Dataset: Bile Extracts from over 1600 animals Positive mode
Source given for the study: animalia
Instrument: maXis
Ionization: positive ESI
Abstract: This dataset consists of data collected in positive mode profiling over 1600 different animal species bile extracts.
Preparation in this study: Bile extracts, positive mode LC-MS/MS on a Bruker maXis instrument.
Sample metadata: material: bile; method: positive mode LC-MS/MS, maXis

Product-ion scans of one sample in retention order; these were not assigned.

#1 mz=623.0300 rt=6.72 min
623.034, 43 / 540.004, 50 / 324.277, 23 / 323.273, 238 / 322.270, 999

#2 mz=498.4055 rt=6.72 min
464.275, 62 / 421.201, 61 / 356.268, 72 / 339.262, 57 / 283.256, 56 / 229.097, 64 / 224.141, 67 / 216.981, 51 / 203.075, 132 / 184.070, 51 / 177.088, 52 / 175.151, 126 / 163.151, 97 / 161.140, 57 / 149.019, 60 / 131.073, 66 / 115.068, 176 / 114.065, 999

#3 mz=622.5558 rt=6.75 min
619.306, 20 / 558.017, 21 / 540.008, 65 / 477.995, 26 / 324.278, 21 / 323.274, 205 / 322.270, 999

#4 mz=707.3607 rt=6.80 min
707.362, 999 / 606.419, 12 / 587.413, 44 / 434.226, 17 / 428.264, 16 / 428.210, 15 / 427.277, 11 / 407.286, 13 / 406.295, 23 / 372.288, 21 / 358.243, 18 / 301.135, 13 / 292.897, 17 / 186.074, 15 / 185.069, 24 / 184.074, 341 / 148.003, 33 / 124.997, 11

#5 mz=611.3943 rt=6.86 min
335.250, 33 / 334.242, 213 / 333.237, 972 / 302.146, 199 / 301.140, 999 / 149.023, 29

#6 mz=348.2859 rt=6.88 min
348.285, 999 / 346.251, 57 / 268.173, 46 / 261.148, 66 / 259.169, 66 / 258.186, 122 / 230.187, 88 / 230.101, 64 / 228.177, 48 / 222.129, 50 / 219.067, 69 / 219.037, 69 / 195.107, 45 / 184.077, 45 / 133.107, 59 / 133.089, 45 / 115.988, 57 / 105.056, 69

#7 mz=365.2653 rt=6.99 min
365.269, 185 / 335.184, 132 / 317.180, 87 / 299.117, 36 / 289.172, 31 / 270.044, 29 / 269.053, 48 / 253.062, 29 / 252.046, 125 / 251.047, 999 / 233.039, 159 / 215.025, 44 / 214.925, 27 / 170.965, 27 / 161.120, 48 / 153.069, 136 / 153.036, 39 / 152.061, 90

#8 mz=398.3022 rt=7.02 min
398.302, 999 / 331.211, 511 / 311.292, 799 / 301.132, 646 / 281.223, 494 / 271.148, 458 / 249.186, 470 / 237.140, 546 / 184.072, 670 / 175.146, 652 / 149.024, 494 / 145.082, 570 / 133.971, 447 / 133.095, 476 / 115.088, 505 / 109.100, 470 / 98.988, 529 / 97.106, 594

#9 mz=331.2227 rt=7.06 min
331.220, 999 / 329.198, 62 / 311.186, 91 / 288.199, 109 / 274.185, 58 / 274.149, 66 / 202.119, 59 / 201.054, 72 / 189.111, 54

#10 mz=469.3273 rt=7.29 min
469.326, 999 / 467.374, 49 / 467.335, 38 / 466.369, 44 / 368.997, 60 / 349.184, 34 / 334.248, 34 / 295.286, 39 / 294.313, 72 / 192.965, 35 / 186.191, 46 / 185.130, 37 / 174.956, 49 / 172.955, 50 / 155.016, 35 / 149.024, 219 / 142.941, 35 / 140.065, 44

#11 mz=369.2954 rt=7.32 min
369.297, 999 / 269.106, 32 / 147.114, 57 / 133.081, 30 / 126.079, 27 / 102.094, 34 / 97.976, 43

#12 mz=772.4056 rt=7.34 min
449.084, 50 / 448.094, 136 / 447.091, 606 / 446.094, 233 / 445.092, 999 / 443.075, 35 / 375.231, 44 / 351.309, 80 / 350.300, 249 / 350.219, 21 / 245.082, 23 / 184.075, 38

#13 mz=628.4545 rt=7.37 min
351.309, 38 / 351.268, 24 / 350.301, 343 / 350.213, 42 / 349.209, 56 / 325.210, 63 / 303.150, 20 / 302.140, 131 / 301.140, 999

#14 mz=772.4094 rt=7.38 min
449.087, 45 / 448.094, 111 / 447.089, 636 / 447.008, 34 / 446.092, 225 / 446.020, 21 / 445.093, 999 / 351.310, 52 / 350.302, 362 / 245.076, 49 / 184.073, 40

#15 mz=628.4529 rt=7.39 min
352.310, 29 / 351.307, 110 / 351.236, 37 / 350.298, 425 / 350.212, 100 / 349.215, 276 / 349.146, 31 / 345.181, 28 / 326.216, 89 / 325.209, 189 / 325.160, 43 / 303.141, 30 / 302.145, 269 / 301.139, 999 / 301.074, 52 / 299.226, 30 / 209.065, 25 / 149.026, 33

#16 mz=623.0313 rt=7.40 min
623.031, 999 / 558.017, 319 / 541.016, 129 / 540.006, 905 / 478.987, 74 / 477.989, 355 / 475.994, 170 / 455.990, 224 / 415.974, 123 / 413.975, 190 / 395.967, 91 / 393.971, 212 / 351.963, 74 / 333.951, 62 / 331.956, 104 / 329.961, 62 / 290.922, 63 / 289.945, 74

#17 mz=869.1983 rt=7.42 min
449.090, 85 / 448.093, 106 / 447.089, 678 / 446.096, 275 / 445.093, 999 / 246.083, 23 / 245.078, 153

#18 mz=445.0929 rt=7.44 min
445.092, 999 / 443.327, 55 / 430.308, 46 / 375.233, 62 / 298.278, 120 / 296.959, 109 / 295.974, 98 / 294.971, 136 / 215.820, 46 / 196.147, 65 / 160.978, 99 / 158.983, 262 / 121.088, 44

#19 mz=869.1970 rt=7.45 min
450.087, 22 / 449.088, 93 / 448.094, 146 / 447.090, 654 / 446.097, 255 / 445.093, 999 / 245.075, 21

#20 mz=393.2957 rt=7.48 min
393.294, 999 / 365.195, 72 / 347.199, 125 / 347.152, 67 / 345.193, 76 / 329.183, 152 / 328.176, 100 / 327.166, 181 / 311.171, 86 / 309.150, 86 / 307.137, 69 / 261.019, 145 / 257.082, 65 / 251.049, 201 / 189.007, 114 / 173.016, 82 / 126.023, 154 / 108.011, 97

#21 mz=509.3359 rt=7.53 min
507.437, 87 / 471.335, 91 / 338.350, 111 / 338.325, 106 / 337.328, 110 / 295.316, 77 / 294.313, 72 / 268.299, 157 / 257.246, 256 / 224.030, 796 / 184.079, 233 / 168.004, 100 / 155.010, 999 / 149.024, 84 / 140.067, 85 / 111.123, 74 / 104.107, 104 / 98.987, 268

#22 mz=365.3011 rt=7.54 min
365.304, 999 / 363.200, 56 / 325.143, 65 / 320.302, 68 / 252.079, 56 / 221.153, 115 / 201.166, 62 / 168.087, 87 / 156.108, 60 / 149.131, 73 / 149.009, 82 / 142.939, 140 / 140.076, 55 / 128.076, 59 / 112.076, 147 / 100.071, 177 / 95.083, 114

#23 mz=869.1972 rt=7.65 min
449.087, 90 / 448.093, 142 / 447.090, 673 / 446.096, 250 / 445.092, 999

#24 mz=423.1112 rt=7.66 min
312.985, 32 / 310.987, 71 / 295.975, 49 / 294.973, 556 / 293.979, 163 / 292.976, 999 / 266.978, 40 / 264.983, 73

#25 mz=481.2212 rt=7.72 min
423.229, 41 / 421.220, 41 / 404.223, 49 / 208.067, 49 / 204.074, 111 / 203.070, 999 / 201.176, 51 / 185.061, 105 / 184.073, 90 / 159.081, 64 / 159.012, 42 / 151.041, 45 / 149.023, 753 / 144.085, 45 / 140.071, 63 / 117.074, 52 / 109.106, 46 / 104.104, 80

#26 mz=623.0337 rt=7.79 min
623.034, 999 / 558.015, 335 / 541.014, 125 / 540.008, 955 / 539.885, 69 / 520.000, 63 / 478.982, 68 / 477.988, 404 / 475.992, 177 / 457.987, 105 / 455.978, 143 / 415.971, 156 / 413.971, 100 / 393.961, 189 / 351.957, 90 / 333.938, 60 / 331.955, 101 / 269.941, 70

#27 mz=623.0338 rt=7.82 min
623.030, 920 / 558.016, 274 / 541.014, 103 / 540.006, 999 / 478.990, 98 / 477.987, 378 / 477.930, 91 / 475.990, 289 / 457.978, 91 / 455.987, 200 / 415.962, 100 / 413.976, 140 / 393.973, 225 / 351.957, 107 / 331.950, 117 / 291.935, 90 / 289.942, 107 / 247.934, 75

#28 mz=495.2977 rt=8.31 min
495.301, 999 / 480.304, 32 / 453.216, 29 / 411.178, 32 / 369.134, 91 / 369.093, 47 / 327.080, 73 / 283.096, 29 / 226.952, 32 / 208.124, 28 / 184.069, 32 / 165.095, 33 / 149.018, 28

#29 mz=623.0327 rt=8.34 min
623.030, 857 / 558.014, 403 / 541.009, 145 / 540.005, 999 / 478.981, 80 / 477.988, 342 / 475.993, 229 / 455.987, 230 / 415.972, 216 / 413.978, 99 / 393.969, 214 / 373.964, 68 / 353.954, 74 / 351.962, 141 / 333.951, 57 / 331.955, 79 / 290.927, 76 / 289.943, 104

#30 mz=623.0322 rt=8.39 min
623.031, 956 / 559.026, 56 / 558.016, 342 / 541.007, 116 / 540.007, 999 / 478.987, 47 / 477.988, 355 / 475.995, 227 / 457.983, 71 / 455.983, 195 / 415.971, 147 / 413.976, 167 / 393.971, 208 / 353.954, 49 / 351.959, 99 / 331.954, 120 / 289.943, 55 / 269.938, 50

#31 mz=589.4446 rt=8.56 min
589.441, 999 / 587.534, 18 / 587.370, 20 / 503.335, 19 / 463.296, 20 / 383.267, 27 / 329.266, 16 / 309.207, 23 / 258.981, 16 / 250.087, 20 / 226.946, 19 / 220.089, 20 / 215.083, 18 / 188.058, 23 / 171.065, 21 / 134.995, 22 / 127.036, 16 / 113.064, 17

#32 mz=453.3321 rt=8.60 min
453.332, 999 / 451.233, 26 / 415.330, 34 / 413.270, 26 / 383.295, 25 / 340.264, 28 / 329.151, 29 / 315.137, 51 / 283.274, 23 / 188.012, 20 / 175.006, 30 / 159.084, 20

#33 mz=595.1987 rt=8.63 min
595.198, 999 / 593.504, 50 / 593.427, 68 / 592.460, 97 / 592.435, 83 / 458.319, 60 / 457.323, 166 / 343.227, 48 / 310.302, 42 / 301.135, 46 / 268.196, 44 / 248.245, 44 / 246.073, 42 / 245.086, 49 / 114.065, 82 / 110.094, 54

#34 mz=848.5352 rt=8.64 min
781.558, 497 / 780.551, 999 / 780.424, 127 / 722.579, 89 / 722.490, 217 / 722.430, 146 / 721.475, 517 / 599.506, 110 / 598.490, 338 / 598.429, 88 / 597.483, 709 / 576.478, 120 / 575.491, 147 / 441.307, 115 / 413.258, 83 / 226.955, 147 / 184.070, 100 / 146.982, 797

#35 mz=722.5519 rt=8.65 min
722.553, 999 / 578.517, 43 / 577.534, 17 / 542.489, 25 / 540.474, 15 / 539.525, 27 / 538.523, 15 / 442.303, 44 / 441.294, 105 / 414.214, 21 / 302.143, 39 / 301.143, 94 / 301.099, 19 / 203.049, 17 / 200.949, 14 / 186.077, 17 / 185.077, 48 / 184.073, 473

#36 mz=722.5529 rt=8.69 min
722.552, 999 / 685.462, 27 / 666.474, 24 / 578.519, 52 / 577.530, 32 / 542.492, 30 / 539.505, 33 / 442.288, 80 / 441.294, 156 / 414.225, 28 / 302.124, 43 / 301.139, 158 / 266.249, 31 / 244.982, 46 / 200.942, 50 / 185.079, 105 / 184.073, 811 / 146.980, 36

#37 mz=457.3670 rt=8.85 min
457.366, 999 / 455.245, 52 / 194.105, 52 / 191.075, 537 / 188.144, 52 / 184.890, 75 / 181.116, 55 / 148.070, 48

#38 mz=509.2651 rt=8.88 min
507.329, 58 / 472.365, 82 / 471.339, 214 / 470.343, 59 / 469.338, 172 / 469.302, 115 / 329.164, 77 / 301.122, 59 / 282.283, 67 / 271.314, 65 / 266.267, 76 / 265.276, 150 / 264.265, 169 / 252.276, 87 / 250.255, 59 / 234.227, 64 / 144.933, 76 / 142.937, 999

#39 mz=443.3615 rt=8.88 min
443.361, 85 / 178.081, 138 / 178.037, 31 / 177.065, 999 / 177.029, 45 / 149.074, 38

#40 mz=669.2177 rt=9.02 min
669.220, 999 / 667.416, 63 / 667.199, 54 / 667.080, 39 / 665.522, 60 / 533.463, 103 / 532.465, 230 / 313.292, 40 / 311.285, 100 / 270.978, 53 / 226.945, 50 / 200.956, 158 / 200.927, 54 / 142.944, 61 / 135.001, 168

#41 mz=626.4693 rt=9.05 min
624.025, 67 / 623.062, 104 / 623.027, 75 / 561.499, 36 / 561.260, 33 / 560.498, 64 / 560.443, 43 / 560.238, 41 / 559.493, 288 / 559.418, 67 / 558.489, 999 / 558.330, 75 / 542.008, 31 / 541.024, 53 / 540.975, 43 / 226.943, 53 / 216.925, 84 / 158.965, 33

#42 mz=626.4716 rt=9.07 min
624.060, 46 / 623.355, 49 / 623.020, 187 / 561.503, 47 / 560.464, 59 / 559.483, 292 / 559.395, 59 / 558.483, 999 / 558.350, 78 / 347.205, 50 / 301.138, 53 / 270.982, 44 / 226.949, 194 / 218.918, 71 / 216.926, 97 / 203.059, 50 / 164.920, 51 / 158.966, 113

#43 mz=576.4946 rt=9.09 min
576.495, 999 / 574.389, 47 / 558.487, 37 / 537.254, 51 / 443.327, 48 / 353.224, 38 / 301.221, 38 / 301.141, 133 / 244.977, 39 / 190.067, 37 / 160.017, 37 / 158.959, 45 / 147.078, 38

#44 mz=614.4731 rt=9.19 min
548.478, 53 / 547.488, 301 / 547.396, 43 / 547.328, 28 / 546.479, 999 / 546.223, 25 / 542.514, 25 / 337.096, 23 / 333.243, 24 / 216.914, 37 / 158.971, 35

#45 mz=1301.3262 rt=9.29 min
1301.323, 999 / 1299.323, 805 / 1299.018, 64 / 780.568, 73 / 445.112, 66 / 374.038, 43 / 359.021, 52 / 356.071, 49 / 355.034, 42 / 343.994, 44 / 216.920, 43

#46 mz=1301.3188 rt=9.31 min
1301.321, 999 / 1299.325, 664 / 1299.133, 65 / 1298.936, 34 / 781.542, 27 / 780.549, 29 / 446.116, 28 / 445.117, 28 / 431.082, 34 / 418.950, 39 / 374.100, 33 / 373.108, 50 / 359.031, 38 / 358.073, 35 / 356.057, 38 / 355.055, 47 / 226.949, 33 / 161.128, 26

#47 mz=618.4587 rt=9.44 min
615.547, 36 / 615.415, 38 / 562.512, 88 / 561.505, 433 / 560.497, 999 / 558.014, 135 / 540.010, 203 / 539.921, 58 / 477.991, 96 / 477.946, 35 / 476.000, 86 / 455.982, 57 / 415.955, 39 / 413.977, 74 / 373.958, 44 / 354.948, 40 / 333.054, 37 / 164.922, 112

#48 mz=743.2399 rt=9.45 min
743.241, 999 / 687.177, 27 / 600.468, 24 / 561.523, 24 / 560.501, 61 / 545.803, 24 / 540.155, 25 / 539.167, 28 / 521.151, 37 / 521.116, 27 / 510.431, 24 / 421.220, 23 / 206.904, 28 / 184.077, 38 / 184.060, 42 / 164.925, 21 / 164.003, 27 / 135.122, 31

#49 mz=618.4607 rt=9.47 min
616.572, 68 / 616.535, 83 / 562.515, 149 / 561.506, 525 / 561.433, 108 / 560.500, 999 / 560.297, 105 / 558.022, 104 / 540.009, 292 / 539.924, 84 / 477.992, 143 / 476.004, 74 / 455.993, 97 / 413.972, 90 / 393.960, 139 / 351.961, 67 / 264.280, 65 / 164.923, 283

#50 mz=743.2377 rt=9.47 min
743.244, 999 / 741.601, 92 / 657.440, 48 / 563.262, 51 / 560.494, 165 / 523.140, 58 / 521.159, 56 / 301.141, 56 / 245.083, 65 / 245.061, 47 / 226.933, 50 / 206.892, 70 / 164.917, 75

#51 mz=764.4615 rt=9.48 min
762.513, 41 / 604.401, 47 / 562.484, 56 / 561.516, 148 / 560.498, 472 / 447.284, 44 / 316.127, 42 / 226.952, 755 / 219.179, 41 / 218.915, 48 / 216.896, 47 / 159.969, 57 / 158.963, 999 / 139.101, 40

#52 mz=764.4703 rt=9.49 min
762.477, 55 / 761.558, 78 / 562.523, 86 / 561.508, 142 / 561.467, 157 / 560.503, 521 / 560.438, 143 / 558.502, 56 / 406.308, 59 / 286.907, 55 / 226.950, 830 / 226.908, 60 / 222.885, 97 / 184.071, 85 / 176.143, 55 / 158.965, 999 / 95.078, 56

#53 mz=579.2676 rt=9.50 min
577.418, 44 / 577.377, 29 / 577.308, 40 / 539.413, 29 / 535.189, 33 / 514.388, 49 / 513.390, 64 / 513.339, 35 / 510.260, 32 / 343.279, 30 / 301.137, 161 / 243.149, 34 / 166.921, 68 / 166.903, 31 / 164.921, 999 / 164.852, 30 / 142.940, 252 / 97.099, 31

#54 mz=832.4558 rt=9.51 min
561.506, 66 / 560.497, 102 / 294.937, 42 / 249.915, 29 / 236.908, 29 / 226.953, 999 / 216.914, 51 / 184.891, 29 / 175.031, 29 / 158.964, 332

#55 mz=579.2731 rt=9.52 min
577.500, 38 / 576.524, 39 / 538.163, 30 / 514.390, 32 / 513.384, 80 / 510.281, 40 / 303.151, 32 / 302.145, 64 / 301.133, 142 / 265.168, 29 / 238.226, 29 / 175.147, 31 / 166.922, 43 / 165.909, 33 / 164.921, 999 / 164.863, 35 / 144.928, 37 / 142.938, 344

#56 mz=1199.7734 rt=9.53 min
1197.757, 999 / 430.913, 602 / 362.933, 437 / 362.908, 329 / 362.866, 269 / 358.834, 333 / 226.954, 429 / 101.074, 305

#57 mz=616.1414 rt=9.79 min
616.140, 999 / 613.484, 42 / 420.991, 27 / 359.062, 38 / 358.067, 53 / 357.069, 61 / 356.068, 33 / 355.059, 22 / 302.061, 25 / 301.057, 31 / 300.065, 21 / 287.007, 28 / 286.010, 38 / 241.093, 36 / 240.095, 37 / 239.096, 45 / 169.054, 22 / 167.055, 55

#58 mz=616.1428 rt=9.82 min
616.141, 999 / 614.476, 28 / 613.466, 56 / 421.988, 28 / 359.069, 41 / 358.061, 37 / 357.065, 67 / 356.069, 42 / 301.057, 39 / 300.061, 33 / 299.067, 29 / 286.001, 30 / 241.095, 59 / 240.099, 35 / 239.097, 38 / 226.951, 35 / 216.920, 38 / 167.056, 90

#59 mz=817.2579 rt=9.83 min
817.259, 999 / 761.187, 58 / 686.401, 53 / 685.438, 501 / 639.601, 64 / 638.591, 61 / 474.916, 67 / 410.857, 81 / 352.907, 55 / 342.852, 63 / 270.970, 112 / 270.940, 57 / 226.955, 118 / 216.923, 148 / 200.955, 80 / 184.073, 58 / 153.139, 508 / 135.007, 56

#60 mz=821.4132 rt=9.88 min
819.259, 118 / 819.224, 79 / 819.161, 50 / 818.266, 145 / 818.233, 98 / 818.064, 30 / 817.271, 56 / 687.453, 88 / 687.415, 61 / 686.443, 338 / 686.319, 65 / 685.432, 999 / 685.292, 57 / 588.533, 42 / 270.979, 54 / 226.950, 32 / 216.921, 51 / 158.962, 38

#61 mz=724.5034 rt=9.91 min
687.442, 54 / 686.436, 356 / 685.432, 999 / 589.531, 55 / 588.530, 158

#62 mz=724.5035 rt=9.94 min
687.440, 48 / 686.438, 338 / 685.434, 999 / 590.540, 29 / 589.535, 174 / 588.530, 407

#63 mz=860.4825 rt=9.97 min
589.532, 114 / 588.532, 172 / 294.940, 64 / 228.958, 23 / 227.958, 28 / 226.951, 999 / 226.855, 24 / 198.131, 62 / 158.965, 512 / 158.921, 23

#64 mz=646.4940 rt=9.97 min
644.520, 53 / 590.537, 85 / 589.531, 348 / 588.536, 999 / 588.456, 137 / 576.553, 87 / 576.481, 65 / 511.294, 78 / 510.264, 123 / 449.246, 60 / 321.145, 52 / 264.276, 67 / 226.948, 86 / 164.921, 204 / 164.900, 53 / 142.926, 60 / 136.114, 63 / 133.096, 63

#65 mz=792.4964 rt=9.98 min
726.539, 26 / 725.547, 32 / 667.481, 42 / 666.482, 92 / 589.542, 153 / 588.535, 260 / 588.424, 24 / 543.495, 31 / 542.488, 66 / 510.264, 26 / 451.226, 25 / 228.963, 37 / 227.959, 42 / 226.952, 499 / 226.903, 24 / 216.932, 45 / 158.964, 999 / 158.920, 29

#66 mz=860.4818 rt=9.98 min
725.550, 30 / 667.485, 26 / 666.447, 24 / 589.531, 46 / 588.532, 174 / 542.486, 29 / 294.924, 52 / 227.953, 49 / 226.951, 999 / 226.891, 27 / 226.865, 22 / 158.964, 412

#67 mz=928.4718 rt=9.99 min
666.474, 34 / 589.543, 53 / 588.530, 123 / 362.915, 32 / 294.940, 65 / 267.127, 25 / 228.956, 34 / 227.952, 35 / 226.951, 999 / 226.906, 51 / 158.964, 393

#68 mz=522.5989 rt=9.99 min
522.599, 999 / 520.396, 35 / 301.143, 63 / 298.357, 65 / 296.333, 42 / 280.264, 45 / 270.307, 46 / 264.273, 50 / 182.004, 40 / 158.965, 39 / 153.017, 34 / 135.003, 70

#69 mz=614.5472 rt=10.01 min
614.549, 999 / 611.523, 64 / 420.992, 88 / 374.071, 67 / 356.064, 67 / 355.055, 65 / 344.979, 70 / 300.044, 77 / 299.070, 166 / 287.027, 73 / 241.075, 81 / 240.092, 107 / 236.236, 67 / 226.941, 148 / 218.933, 71 / 167.057, 92 / 149.043, 64 / 135.009, 128

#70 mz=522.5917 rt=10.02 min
522.594, 999 / 299.344, 49 / 270.320, 52 / 269.299, 39 / 268.295, 63 / 264.265, 60 / 264.237, 36 / 242.071, 37 / 199.158, 38 / 181.022, 59 / 177.087, 52 / 174.137, 43 / 135.004, 58 / 134.983, 48

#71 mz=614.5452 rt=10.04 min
614.544, 999 / 543.427, 47 / 357.067, 92 / 356.077, 61 / 303.021, 45 / 299.045, 54 / 285.008, 73 / 264.276, 151 / 262.244, 52 / 239.099, 73 / 236.241, 58 / 226.946, 45 / 222.087, 53 / 216.922, 99 / 167.057, 135 / 135.006, 55 / 134.990, 46 / 95.077, 43

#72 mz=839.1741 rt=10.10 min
839.178, 999 / 641.513, 12 / 430.904, 21 / 371.100, 15 / 362.923, 53 / 358.071, 14 / 357.065, 26 / 356.067, 32 / 355.058, 36 / 301.069, 17 / 299.060, 22 / 294.944, 16 / 285.005, 18 / 270.978, 19 / 226.952, 232 / 223.063, 23 / 216.923, 21 / 158.963, 40

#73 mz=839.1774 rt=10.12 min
839.177, 999 / 597.472, 26 / 569.451, 19 / 431.099, 14 / 430.911, 34 / 366.891, 15 / 362.923, 54 / 357.071, 27 / 356.063, 15 / 355.071, 34 / 299.053, 23 / 284.956, 15 / 227.964, 23 / 226.953, 255 / 226.905, 17 / 225.040, 14 / 216.927, 15 / 135.004, 23

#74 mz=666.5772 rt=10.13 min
666.576, 999 / 664.425, 46 / 603.523, 62 / 602.549, 285 / 601.423, 68 / 394.885, 57 / 362.899, 63 / 327.209, 42 / 311.298, 113 / 311.271, 82 / 270.970, 117 / 233.019, 40 / 226.953, 364 / 216.926, 102 / 200.953, 123 / 158.970, 90 / 158.946, 63 / 135.005, 56
